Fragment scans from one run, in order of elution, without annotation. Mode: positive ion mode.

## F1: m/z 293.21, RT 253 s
++++ above 60% of base peak: 69.0705 81.0704 95.0860. +++ 25-60%: 67.0549 81.0340 91.0546 93.0703 119.0857 133.1012 293.2110.

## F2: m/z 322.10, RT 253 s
++++ above 60% of base peak: 306.0715. ++ 5-25%: 305.0682 307.0740 322.0976.

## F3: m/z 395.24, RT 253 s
++++ above 60% of base peak: 98.0968. +++ 25-60%: 311.1172. ++ 5-25%: 182.1539 395.2408. + below 5%: 57.0706 99.1000 312.1194 335.2169.

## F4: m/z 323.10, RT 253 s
++++ above 60% of base peak: 307.0741. ++ 5-25%: 306.0717 308.0765 323.1002.

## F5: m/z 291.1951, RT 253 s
++++ above 60% of base peak: 135.0805. +++ 25-60%: 109.0651 131.0857. ++ 5-25%: 57.0342 67.0549 79.0548 81.0704 107.0857 161.0962 217.1586.

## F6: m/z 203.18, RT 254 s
++++ above 60% of base peak: 203.1795. +++ 25-60%: 95.0859 107.0858 109.1015 147.1168. ++ 5-25%: 81.0704 105.0701 119.0856 121.1014 133.1012.

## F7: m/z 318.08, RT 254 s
++++ above 60% of base peak: 290.0811. +++ 25-60%: 318.0760. ++ 5-25%: 232.0757 275.0575 291.0847 305.0682. + below 5%: 260.0714 262.0861 272.0700 316.0593.

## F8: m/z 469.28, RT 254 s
++++ above 60% of base peak: 409.2565 469.2784. +++ 25-60%: 269.1365. ++ 5-25%: 295.1514 353.2282 391.2463 410.2600. + below 5%: 133.1016 283.1517 309.1658.

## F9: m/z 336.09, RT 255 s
++++ above 60% of base peak: 304.0605. +++ 25-60%: 276.0653 305.0675. ++ 5-25%: 277.0703 306.0748 308.0917 321.0620. + below 5%: 292.0595 293.0658 322.0698.

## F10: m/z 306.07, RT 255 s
++++ above 60% of base peak: 277.0732 306.0716. ++ 5-25%: 276.0651 278.0767. + below 5%: 248.0706 279.0789.

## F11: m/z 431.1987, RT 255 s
++++ above 60% of base peak: 220.0870 431.1979. +++ 25-60%: 313.1448. ++ 5-25%: 195.0919 221.0903 237.1134 314.1481. + below 5%: 238.1162.

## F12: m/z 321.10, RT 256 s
++++ above 60% of base peak: 305.0687. +++ 25-60%: 306.0719. ++ 5-25%: 321.0953. + below 5%: 277.0736 307.0745.

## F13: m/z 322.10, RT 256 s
++++ above 60% of base peak: 306.0720. ++ 5-25%: 305.0687 307.0744 322.0982.

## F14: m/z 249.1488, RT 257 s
++++ above 60% of base peak: 137.0597. ++ 5-25%: 79.0547 81.0704 107.0859 109.0651 111.0444 185.1324. + below 5%: 95.0860 125.0596 151.0754.

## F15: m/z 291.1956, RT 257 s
++++ above 60% of base peak: 81.0704 119.0858 147.0805. +++ 25-60%: 79.0548 93.0703 107.0859 117.0701 131.0857 135.0806 145.1012.

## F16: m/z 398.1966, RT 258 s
++++ above 60% of base peak: 315.1100 330.1336. +++ 25-60%: 300.0866 314.1022 366.1701. ++ 5-25%: 316.1135 329.1260 331.1368 336.1229. + below 5%: 367.1742.

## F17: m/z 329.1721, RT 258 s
++++ above 60% of base peak: 300.0865 315.1100. +++ 25-60%: 314.1024. ++ 5-25%: 299.0785 329.1730.

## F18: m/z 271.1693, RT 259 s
++++ above 60% of base peak: 159.0805 271.1691. ++ 5-25%: 57.0342 117.0701 135.0804 160.0840 173.0961 185.0961 211.1122 215.1426.

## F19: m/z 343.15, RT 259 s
++++ above 60% of base peak: 240.2320 273.0755. ++ 5-25%: 163.0389 175.1117 274.0791. + below 5%: 147.0439 148.0883 183.1743 241.2363 282.0880.

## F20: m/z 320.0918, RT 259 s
++++ above 60% of base peak: 305.0681. +++ 25-60%: 306.0714 320.0915. + below 5%: 307.0740.

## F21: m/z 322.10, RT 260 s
++++ above 60% of base peak: 306.0715. ++ 5-25%: 305.0682 307.0740 322.0980.

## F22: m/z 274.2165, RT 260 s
++++ above 60% of base peak: 57.0706. +++ 25-60%: 67.0548 79.0547 91.0546 105.0701 110.0602 133.1011 167.1304. ++ 5-25%: 68.0626 95.0858.

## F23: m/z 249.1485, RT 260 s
++++ above 60% of base peak: 137.0597. ++ 5-25%: 79.0546 81.0704 95.0860 107.0859 109.0651 111.0442 135.0802 185.1325 191.0155.

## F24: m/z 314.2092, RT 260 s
++++ above 60% of base peak: 314.2086. ++ 5-25%: 95.0860 109.1015 113.9324 153.0185 157.1007 189.1136 218.8686 300.0860 308.8997.

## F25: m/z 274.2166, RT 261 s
++++ above 60% of base peak: 57.0706. +++ 25-60%: 67.0548 68.0626 91.0546 105.0701 110.0603 133.1012. ++ 5-25%: 79.0547 95.0858 167.1304.

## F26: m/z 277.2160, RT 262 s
++++ above 60% of base peak: 235.1690. ++ 5-25%: 57.0705 67.0548 79.0547 81.0704 93.0702 95.0859 107.0857 121.1014 135.1166.

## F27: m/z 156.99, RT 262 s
++++ above 60% of base peak: 115.9642. +++ 25-60%: 74.9380 106.9921 125.0026. ++ 5-25%: 78.9975 92.9484 97.0079 133.9746. + below 5%: 72.9376 126.9555.

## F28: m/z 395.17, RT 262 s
++++ above 60% of base peak: 98.0966. +++ 25-60%: 311.1167. ++ 5-25%: 182.1537 335.2187. + below 5%: 81.0703 95.0859 99.1000 235.1298 312.1204.

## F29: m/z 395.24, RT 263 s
++++ above 60% of base peak: 98.0967. +++ 25-60%: 311.1168. ++ 5-25%: 182.1534 235.1301 335.2175. + below 5%: 96.0811 312.1211.

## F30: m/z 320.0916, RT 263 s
++++ above 60% of base peak: 305.0679. +++ 25-60%: 306.0711 320.0912. + below 5%: 307.0731.

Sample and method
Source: Euphorbiaceae
Mass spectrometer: Q-Exactive Plus
Preparation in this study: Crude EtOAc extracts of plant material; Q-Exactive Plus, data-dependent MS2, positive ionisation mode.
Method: Q-Exactive Plus, ddMS2, positive mode
Material: plant crude extract
Setting: New Caledonia
Extract: ethyl acetate
Dataset: New Caledonian Euphorbiaceae part1
